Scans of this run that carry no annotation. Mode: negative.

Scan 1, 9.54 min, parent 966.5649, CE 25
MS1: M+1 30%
112.984/100.0
180.972/5.2
206.973/2.6
433.830/2.6
743.433/2.5

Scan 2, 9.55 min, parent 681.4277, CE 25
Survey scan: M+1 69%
87.924/25.9
103.919/100.0
159.932/19.3
185.949/24.8
361.105/13.6
367.345/19.1
383.280/13.9
392.790/14.8
397.191/71.0
545.396/15.6
589.415/29.2
635.423/93.1
637.439/19.8
681.425/54.6

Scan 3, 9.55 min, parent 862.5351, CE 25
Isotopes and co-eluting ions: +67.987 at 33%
102.956/100.0
145.823/5.2
229.104/6.8
385.179/6.0
466.773/5.6
473.473/5.9

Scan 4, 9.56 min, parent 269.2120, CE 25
108.973/6.7
111.043/7.1
132.152/6.0
269.212/100.0

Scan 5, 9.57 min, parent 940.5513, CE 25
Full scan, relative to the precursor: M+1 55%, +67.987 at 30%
112.984/100.0
180.973/4.5

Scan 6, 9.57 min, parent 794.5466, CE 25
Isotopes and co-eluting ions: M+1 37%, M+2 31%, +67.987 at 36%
104.984/2.3
168.042/4.2
253.217/3.5
255.233/43.7
281.249/100.0
283.263/7.9
303.232/14.4
480.312/4.3
692.996/2.9
744.556/33.6
782.695/3.3

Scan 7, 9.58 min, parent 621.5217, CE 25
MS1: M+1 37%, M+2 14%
84.007/100.0
286.136/32.3
410.790/33.3
477.559/42.0
515.049/37.2
536.503/42.3
582.867/48.5
589.407/37.8

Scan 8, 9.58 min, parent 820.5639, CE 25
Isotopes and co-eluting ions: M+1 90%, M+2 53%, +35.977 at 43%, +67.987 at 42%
168.042/2.4
224.069/2.0
281.249/100.0
281.280/3.6
506.326/2.8
580.802/3.1
580.882/3.6
770.572/26.9

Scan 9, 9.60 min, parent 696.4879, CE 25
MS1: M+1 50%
115.919/100.0
158.974/93.7
174.934/38.8
463.727/46.0

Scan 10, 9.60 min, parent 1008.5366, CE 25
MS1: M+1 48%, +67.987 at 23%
112.984/100.0
180.971/7.4
198.170/4.7
283.061/4.4
552.917/5.6
689.980/5.6
784.381/4.9

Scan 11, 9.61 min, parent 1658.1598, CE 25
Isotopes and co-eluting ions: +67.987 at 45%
97.477/9.3
112.984/100.0
113.630/6.8
113.637/6.9
113.973/7.5
190.781/7.7
440.209/7.5
580.830/11.7
580.907/11.3
624.215/6.2
828.708/8.3
875.630/8.5
1195.983/7.7
1433.197/7.4

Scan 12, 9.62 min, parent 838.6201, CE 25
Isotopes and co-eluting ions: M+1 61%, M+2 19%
100.030/2.0
255.233/100.0
257.230/3.3
281.249/5.7
301.218/8.3
329.248/2.9
488.736/2.4
522.360/2.5
540.365/5.3
626.824/2.5
778.593/39.3
784.868/2.8

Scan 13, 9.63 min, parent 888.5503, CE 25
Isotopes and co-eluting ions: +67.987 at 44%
102.955/100.0
128.958/5.5
197.093/5.4
281.247/8.2
845.515/5.8

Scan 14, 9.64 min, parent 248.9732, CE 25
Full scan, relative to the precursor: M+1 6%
112.985/0.6
248.973/100.0

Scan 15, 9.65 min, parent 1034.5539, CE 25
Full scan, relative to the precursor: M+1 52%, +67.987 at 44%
112.984/100.0
177.854/2.8
180.973/8.8
230.119/4.1
240.739/3.0
246.203/3.7
248.961/7.2

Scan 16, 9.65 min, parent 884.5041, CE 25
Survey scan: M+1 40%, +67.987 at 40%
80.055/14.9
96.968/15.0
99.100/13.6
252.074/15.2
301.218/100.0
464.314/21.7
706.818/15.6
739.561/16.4
748.529/91.7

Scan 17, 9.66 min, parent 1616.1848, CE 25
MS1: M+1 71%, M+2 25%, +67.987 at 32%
80.123/6.5
83.679/6.8
92.791/7.0
97.474/12.3
97.481/32.6
104.186/7.2
111.101/6.6
279.774/8.9
281.249/100.0
343.703/8.5
487.015/7.9
647.642/9.1
770.571/37.0
1044.414/8.9
1513.830/8.2

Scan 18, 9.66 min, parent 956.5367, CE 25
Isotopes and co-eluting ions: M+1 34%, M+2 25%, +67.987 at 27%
102.956/100.0
112.984/26.3
552.129/11.5
788.593/9.9
790.212/10.7
830.045/10.2

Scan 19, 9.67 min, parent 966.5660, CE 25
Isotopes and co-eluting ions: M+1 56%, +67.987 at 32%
112.984/100.0
180.972/5.4

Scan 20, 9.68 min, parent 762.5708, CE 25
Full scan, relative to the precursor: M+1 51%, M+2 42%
253.216/89.3
283.243/18.2
327.229/26.4
329.248/100.0
365.027/15.2
373.313/15.0
622.047/15.4
702.543/48.2

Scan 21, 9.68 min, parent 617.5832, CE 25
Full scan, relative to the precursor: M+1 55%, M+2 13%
98.880/51.9
118.858/50.3
183.032/52.4
207.265/48.0
480.129/50.2
481.902/55.8
571.581/100.0

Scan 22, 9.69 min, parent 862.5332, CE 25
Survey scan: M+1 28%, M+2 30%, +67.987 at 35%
102.955/100.0
185.033/7.2
205.829/7.8
327.235/11.9
617.961/7.6
775.868/8.0

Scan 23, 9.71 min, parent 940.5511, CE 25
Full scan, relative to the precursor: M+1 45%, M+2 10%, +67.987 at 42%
112.984/100.0
180.973/6.7
511.818/2.2
712.246/2.4
872.488/2.7

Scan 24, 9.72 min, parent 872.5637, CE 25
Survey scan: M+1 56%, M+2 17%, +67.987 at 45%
112.984/100.0

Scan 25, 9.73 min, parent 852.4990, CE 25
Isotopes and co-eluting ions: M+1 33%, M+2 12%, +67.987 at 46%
77.032/2.9
112.984/8.0
140.011/4.0
143.831/3.8
184.926/2.9
253.217/4.6
255.233/40.1
281.225/2.4
281.249/100.0
283.259/3.9
330.058/3.2
452.279/4.7
623.452/3.4
716.525/70.4
784.507/6.8

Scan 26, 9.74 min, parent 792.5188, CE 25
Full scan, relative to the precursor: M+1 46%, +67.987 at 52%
118.033/4.9
213.186/4.1
241.218/7.7
255.233/46.3
269.249/67.6
279.233/5.2
283.266/5.0
292.834/4.2
303.231/7.0
305.249/100.0
331.265/4.9
436.282/8.8
480.310/8.1
583.771/4.0
596.271/4.0
635.275/4.0
724.531/29.3
732.552/33.6

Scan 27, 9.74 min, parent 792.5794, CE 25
102.952/4.2
255.233/43.9
269.223/6.2
269.249/60.2
279.233/4.8
305.248/100.0
436.283/12.4
571.462/4.1
580.854/9.3
724.524/33.1
732.553/26.3

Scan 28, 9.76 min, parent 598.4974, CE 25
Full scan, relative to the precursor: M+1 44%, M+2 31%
81.867/92.8
86.871/84.4
113.053/94.1
160.987/100.0
511.148/99.7
596.302/99.0

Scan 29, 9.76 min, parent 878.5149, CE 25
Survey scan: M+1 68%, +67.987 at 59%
94.045/5.0
152.995/10.6
257.953/6.0
281.249/100.0
283.264/11.6
337.979/5.7
498.555/5.0
503.463/7.0
742.539/37.5
810.527/20.3

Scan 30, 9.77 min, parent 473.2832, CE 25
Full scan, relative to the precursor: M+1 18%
76.887/3.2
206.077/4.0
389.408/4.2
473.282/100.0

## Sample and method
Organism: Homo sapiens
MS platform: Thermo Q Exactive Orbitrap
This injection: blank or medium control
Medium: DMEM with 10% fetal bovine serum
Material: renal cancer cells
Method: negative ion mode
Extract: methanol-chloroform lipid extraction
Genotype: control shRNA (shNC)
Strain: RCC4
Dataset: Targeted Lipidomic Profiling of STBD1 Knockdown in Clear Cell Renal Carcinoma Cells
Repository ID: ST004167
